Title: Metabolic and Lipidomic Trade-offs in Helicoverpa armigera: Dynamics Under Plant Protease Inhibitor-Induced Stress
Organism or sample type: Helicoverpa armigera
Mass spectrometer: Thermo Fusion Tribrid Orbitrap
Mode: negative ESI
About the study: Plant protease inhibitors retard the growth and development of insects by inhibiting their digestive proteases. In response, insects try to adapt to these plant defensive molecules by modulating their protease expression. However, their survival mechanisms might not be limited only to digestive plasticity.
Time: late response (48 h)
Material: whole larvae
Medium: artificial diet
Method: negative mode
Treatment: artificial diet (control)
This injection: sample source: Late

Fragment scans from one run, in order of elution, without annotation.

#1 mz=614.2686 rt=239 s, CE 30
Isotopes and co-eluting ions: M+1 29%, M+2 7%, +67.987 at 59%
mz_values = [196.038,214.049,281.249,286.322,410.313,478.294,594.124]
intensity_values = [5,2,100,2,2,47,2]

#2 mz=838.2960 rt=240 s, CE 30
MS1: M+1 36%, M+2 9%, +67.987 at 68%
mz_values = [100.990,100.996,112.985,146.899,180.972,185.086,195.933,232.262,248.960,279.141]
intensity_values = [6,6,100,6,21,6,6,6,7,6]

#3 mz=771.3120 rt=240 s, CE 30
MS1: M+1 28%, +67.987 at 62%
mz_values = [79.032,98.924,112.985,153.950,216.006,409.785,419.214,469.209,518.657,645.783]
intensity_values = [12,12,100,13,13,12,14,13,14,12]

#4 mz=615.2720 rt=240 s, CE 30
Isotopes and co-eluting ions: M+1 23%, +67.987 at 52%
mz_values = [109.015,232.066,235.904,281.249,282.252,289.227,353.245,468.690,479.298,525.728]
intensity_values = [10,10,10,59,100,9,11,10,77,12]

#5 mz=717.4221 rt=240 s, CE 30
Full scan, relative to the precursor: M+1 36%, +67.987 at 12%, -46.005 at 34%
mz_values = [148.822,148.835,148.840,148.852,157.948,306.133,395.244,409.910,461.521,682.181]
intensity_values = [23,55,23,22,11,10,100,10,11,11]

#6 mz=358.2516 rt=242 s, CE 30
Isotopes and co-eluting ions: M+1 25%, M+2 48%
mz_values = [125.050,154.062,160.069,237.990,282.032,287.925,353.832]
intensity_values = [88,100,75,84,70,76,93]

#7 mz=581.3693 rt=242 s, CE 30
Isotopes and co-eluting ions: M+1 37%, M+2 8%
mz_values = [159.997,178.796,213.955,297.055,406.663,413.893,485.282]
intensity_values = [21,19,20,22,22,23,100]

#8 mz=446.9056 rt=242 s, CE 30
mz_values = [96.992,133.012,146.961,155.014,173.025,174.956,175.021,242.944,329.048,405.763]
intensity_values = [5,3,5,5,3,100,6,7,5,3]

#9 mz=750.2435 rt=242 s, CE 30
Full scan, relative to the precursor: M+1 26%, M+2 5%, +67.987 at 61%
mz_values = [112.985,196.038,281.248,343.417,370.439,407.783,456.249,464.281,478.294,526.057]
intensity_values = [20,8,67,10,8,8,8,8,100,8]

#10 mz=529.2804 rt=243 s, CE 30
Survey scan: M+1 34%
mz_values = [94.107,105.888,191.206,381.829]
intensity_values = [91,82,100,100]

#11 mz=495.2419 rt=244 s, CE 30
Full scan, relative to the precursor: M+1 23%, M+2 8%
mz_values = [79.957,86.880,91.952,157.863,178.199,279.233,288.222,330.153,495.242]
intensity_values = [7,6,6,7,7,100,6,6,68]

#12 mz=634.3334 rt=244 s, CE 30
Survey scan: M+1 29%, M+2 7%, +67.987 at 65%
mz_values = [94.096,112.985,138.927,256.156,276.894,281.249,505.459,538.952]
intensity_values = [2,100,2,2,2,6,2,2]

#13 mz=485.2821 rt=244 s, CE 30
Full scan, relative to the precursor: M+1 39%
mz_values = [95.979,112.985,137.170,218.094,263.856,264.815,266.004,326.789,390.369,485.282]
intensity_values = [1,1,1,1,1,1,1,1,1,100]

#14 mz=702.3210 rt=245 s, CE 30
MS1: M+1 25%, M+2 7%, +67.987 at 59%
mz_values = [112.985,127.918,227.112,281.248,300.309,341.746,372.712,465.475,506.323]
intensity_values = [100,2,3,4,3,3,3,3,3]

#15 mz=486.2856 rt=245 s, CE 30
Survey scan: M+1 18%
mz_values = [120.088,176.057,355.962,486.286]
intensity_values = [2,2,3,100]

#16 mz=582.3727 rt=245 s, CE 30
mz_values = [75.999,149.845,205.961,289.883,447.410,486.285]
intensity_values = [70,83,91,81,95,100]

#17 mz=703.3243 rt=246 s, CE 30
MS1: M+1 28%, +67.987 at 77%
mz_values = [105.137,111.115,112.985,114.888,124.031,126.932,153.195]
intensity_values = [9,8,100,12,8,9,10]

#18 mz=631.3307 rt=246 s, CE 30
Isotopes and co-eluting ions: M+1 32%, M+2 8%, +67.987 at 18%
mz_values = [112.985,175.995,281.248,407.443,454.286,580.219]
intensity_values = [100,15,23,23,17,19]

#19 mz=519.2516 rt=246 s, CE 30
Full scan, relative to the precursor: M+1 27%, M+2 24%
mz_values = [110.015,148.830,148.881,148.896,356.136,383.291]
intensity_values = [19,100,23,28,25,28]

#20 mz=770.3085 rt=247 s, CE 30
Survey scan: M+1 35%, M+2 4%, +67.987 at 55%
mz_values = [112.985,122.951,180.973,227.877,230.021,274.103,476.074]
intensity_values = [100,6,8,6,6,6,6]

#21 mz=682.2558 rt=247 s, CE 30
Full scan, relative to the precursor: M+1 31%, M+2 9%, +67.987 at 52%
mz_values = [112.854,112.985,196.038,281.249,338.163,351.073,406.881,467.886,478.294,634.904]
intensity_values = [5,11,6,100,6,6,5,6,57,6]

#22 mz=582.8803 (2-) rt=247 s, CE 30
mz_values = [173.486,174.956,242.944,264.247,291.551,305.816,310.930,550.413,657.288,984.976]
intensity_values = [46,52,100,6,6,6,26,7,6,6]

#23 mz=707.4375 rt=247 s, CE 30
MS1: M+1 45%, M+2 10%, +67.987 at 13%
mz_values = [129.057,269.864,359.080,377.258,590.546,679.513]
intensity_values = [84,100,83,89,85,81]

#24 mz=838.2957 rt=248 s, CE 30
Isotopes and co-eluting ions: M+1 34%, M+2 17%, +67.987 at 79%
mz_values = [112.985,148.813,148.819,148.825,148.831,148.838,148.843,148.849,148.855,180.973]
intensity_values = [100,15,18,14,40,19,18,15,14,19]

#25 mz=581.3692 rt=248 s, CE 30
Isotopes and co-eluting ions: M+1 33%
mz_values = [87.011,99.081,186.101,273.819,296.267,485.285,539.412]
intensity_values = [19,21,21,23,41,100,23]

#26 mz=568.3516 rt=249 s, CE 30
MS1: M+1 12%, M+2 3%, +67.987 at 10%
mz_values = [199.994,256.268,281.249,282.252,283.254,285.012,508.333,528.069]
intensity_values = [4,5,92,100,83,5,29,4]

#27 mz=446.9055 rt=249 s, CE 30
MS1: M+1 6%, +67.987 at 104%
mz_values = [146.961,148.083,155.014,174.956,242.944,301.241,362.258,382.176,401.339]
intensity_values = [4,2,3,100,7,2,2,2,2]

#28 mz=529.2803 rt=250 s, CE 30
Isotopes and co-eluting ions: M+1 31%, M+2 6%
mz_values = [118.282,123.939,135.146,155.374,166.628,173.484,173.493,209.426,209.493,351.150]
intensity_values = [31,35,40,35,37,100,72,35,37,34]

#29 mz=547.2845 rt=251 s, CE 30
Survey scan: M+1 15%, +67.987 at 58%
mz_values = [191.895,202.066,208.793,281.249,282.252,363.070,479.297]
intensity_values = [6,6,7,36,100,6,18]

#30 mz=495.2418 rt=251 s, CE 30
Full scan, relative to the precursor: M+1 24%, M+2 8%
mz_values = [148.810,148.816,148.822,148.827,148.834,148.840,148.846,155.807,279.233,495.242]
intensity_values = [17,17,21,23,69,23,23,13,87,100]

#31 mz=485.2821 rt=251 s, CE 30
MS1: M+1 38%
mz_values = [89.126,106.929,112.985,123.912,185.940,213.050,270.139,282.814,315.778,485.282]
intensity_values = [1,1,1,1,1,1,1,1,1,100]

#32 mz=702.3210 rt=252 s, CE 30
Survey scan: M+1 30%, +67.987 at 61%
mz_values = [99.022,112.985,158.951,231.946,244.112,338.383,343.069]
intensity_values = [4,100,4,4,4,5,4]

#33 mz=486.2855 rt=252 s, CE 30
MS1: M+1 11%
mz_values = [88.989,91.011,110.966,224.853,336.711,486.286]
intensity_values = [3,3,3,3,3,100]

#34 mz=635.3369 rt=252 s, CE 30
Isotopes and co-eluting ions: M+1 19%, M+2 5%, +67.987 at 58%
mz_values = [112.147,112.985,226.967,301.034,337.393,402.870]
intensity_values = [12,100,13,10,10,11]

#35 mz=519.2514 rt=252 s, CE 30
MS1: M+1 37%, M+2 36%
mz_values = [140.891,177.038,306.241,326.783,351.302,383.289,407.738,407.799,410.905]
intensity_values = [72,84,81,81,70,80,100,92,67]

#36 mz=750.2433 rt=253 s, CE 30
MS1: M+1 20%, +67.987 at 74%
mz_values = [112.985,207.019,236.960,281.248,303.234,349.362,410.176,478.293,559.040,613.900]
intensity_values = [16,11,13,70,11,12,17,100,12,12]

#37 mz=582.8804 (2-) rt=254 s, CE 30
mz_values = [124.831,173.481,173.490,174.956,231.664,242.943,246.686,310.931,335.337,489.330]
intensity_values = [6,7,35,58,5,100,5,28,5,5]

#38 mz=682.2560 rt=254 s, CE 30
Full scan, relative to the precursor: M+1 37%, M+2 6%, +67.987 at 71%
mz_values = [112.985,196.037,264.044,281.248,410.283,435.378,478.294,532.447,602.028,619.542]
intensity_values = [8,14,7,100,7,7,64,8,8,8]

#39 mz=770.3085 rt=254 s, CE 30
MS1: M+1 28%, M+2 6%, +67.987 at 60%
mz_values = [112.985,213.853,231.880,257.744,371.948,407.250,507.986,603.803,627.260]
intensity_values = [100,7,6,6,7,8,6,7,7]

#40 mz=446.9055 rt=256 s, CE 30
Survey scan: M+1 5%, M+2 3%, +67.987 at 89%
mz_values = [146.961,151.180,174.956,242.944]
intensity_values = [6,2,100,10]

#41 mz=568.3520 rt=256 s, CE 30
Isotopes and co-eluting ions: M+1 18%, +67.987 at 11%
mz_values = [116.034,158.124,281.248,282.252,283.254,508.331,513.176]
intensity_values = [6,10,81,94,100,24,8]

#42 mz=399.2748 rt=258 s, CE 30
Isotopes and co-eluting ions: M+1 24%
mz_values = [83.949,84.947,139.094,341.231,360.727]
intensity_values = [87,90,79,100,98]

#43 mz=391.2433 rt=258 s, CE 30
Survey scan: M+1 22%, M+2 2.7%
mz_values = [102.956,125.959,186.929,186.939,243.758,247.268,254.928,278.824,293.211,366.710]
intensity_values = [44,19,51,100,18,21,39,19,26,18]

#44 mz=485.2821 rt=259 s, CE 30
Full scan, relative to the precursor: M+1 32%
mz_values = [173.487,485.282]
intensity_values = [2,100]

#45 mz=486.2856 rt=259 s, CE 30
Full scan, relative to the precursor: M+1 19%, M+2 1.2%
mz_values = [77.900,104.978,126.112,129.975,169.204,300.028,333.813,432.717,459.102,486.286]
intensity_values = [1,1,1,1,1,1,1,1,1,100]

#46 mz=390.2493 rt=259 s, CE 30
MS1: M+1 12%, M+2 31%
mz_values = [113.966,168.088,181.079,200.239,222.970,226.027,378.159]
intensity_values = [93,96,100,85,87,71,81]

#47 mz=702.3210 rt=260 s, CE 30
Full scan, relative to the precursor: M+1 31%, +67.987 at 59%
mz_values = [112.985,135.134,140.959,159.909,186.831,201.759,237.760,350.023,480.451,540.923]
intensity_values = [100,6,7,6,7,7,6,6,8,6]

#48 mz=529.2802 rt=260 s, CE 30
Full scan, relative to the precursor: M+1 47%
mz_values = [79.325,84.767,87.939,102.751,104.953,106.635,110.778,148.384,173.489,398.781]
intensity_values = [12,13,13,14,19,14,15,15,100,14]

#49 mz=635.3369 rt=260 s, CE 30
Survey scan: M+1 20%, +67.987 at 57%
mz_values = [91.960,112.985,132.064,226.966,280.810,367.306,410.165,516.867]
intensity_values = [18,100,16,21,20,17,20,19]

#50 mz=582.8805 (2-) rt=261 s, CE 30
mz_values = [173.486,174.956,226.965,242.943,310.931,400.974,407.161,486.286,570.478,863.471]
intensity_values = [17,59,6,100,27,4,4,5,4,4]

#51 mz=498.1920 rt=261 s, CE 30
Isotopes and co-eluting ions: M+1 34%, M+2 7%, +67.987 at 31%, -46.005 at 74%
mz_values = [99.926,100.933,144.923,145.931,146.975,154.944,155.952,172.955,190.965,381.172]
intensity_values = [31,100,23,19,19,23,35,28,49,34]

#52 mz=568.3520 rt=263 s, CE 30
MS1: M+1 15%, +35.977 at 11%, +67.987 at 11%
mz_values = [81.082,88.956,159.873,281.248,282.252,283.254,283.267,508.334,563.093]
intensity_values = [13,14,13,100,96,48,21,46,16]

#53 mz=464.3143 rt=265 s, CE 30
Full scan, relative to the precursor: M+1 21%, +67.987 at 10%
mz_values = [78.959,85.077,140.012,191.946,234.101,255.089,258.865,403.261,406.766,464.314]
intensity_values = [5,3,18,3,3,3,3,16,3,100]

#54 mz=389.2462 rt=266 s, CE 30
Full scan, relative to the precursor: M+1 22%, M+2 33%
mz_values = [95.023,126.824,133.185,169.551,173.482,173.492,211.319,230.351]
intensity_values = [35,36,36,32,74,100,34,36]

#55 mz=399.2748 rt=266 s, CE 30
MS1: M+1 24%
mz_values = [273.187,302.709,308.370,351.801]
intensity_values = [100,83,79,86]

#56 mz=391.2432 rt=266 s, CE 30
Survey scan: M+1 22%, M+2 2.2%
mz_values = [85.096,102.099,102.957,151.113,181.878,186.929,186.939,254.926,260.000]
intensity_values = [14,14,28,13,13,60,100,48,16]

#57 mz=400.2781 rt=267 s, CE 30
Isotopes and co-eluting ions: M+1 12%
mz_values = [128.029,136.096,152.012,353.222,390.795]
intensity_values = [100,100,99,95,100]

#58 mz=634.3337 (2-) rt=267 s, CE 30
mz_values = [112.985,173.483,173.492,250.106,263.537,374.639,605.266,777.140,958.566,976.113]
intensity_values = [100,22,36,9,9,9,10,9,9,11]

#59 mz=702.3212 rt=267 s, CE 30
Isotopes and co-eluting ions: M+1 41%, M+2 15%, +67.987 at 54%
mz_values = [108.912,112.985,144.980,149.989,170.107,187.083,196.820,208.807,328.658,665.565]
intensity_values = [10,100,10,11,11,13,10,10,11,12]

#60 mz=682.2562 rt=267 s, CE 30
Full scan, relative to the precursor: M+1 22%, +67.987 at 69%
mz_values = [148.814,148.822,148.830,148.838,148.846,148.853,281.248,381.384,415.920,478.294]
intensity_values = [28,35,66,49,41,28,100,16,16,57]
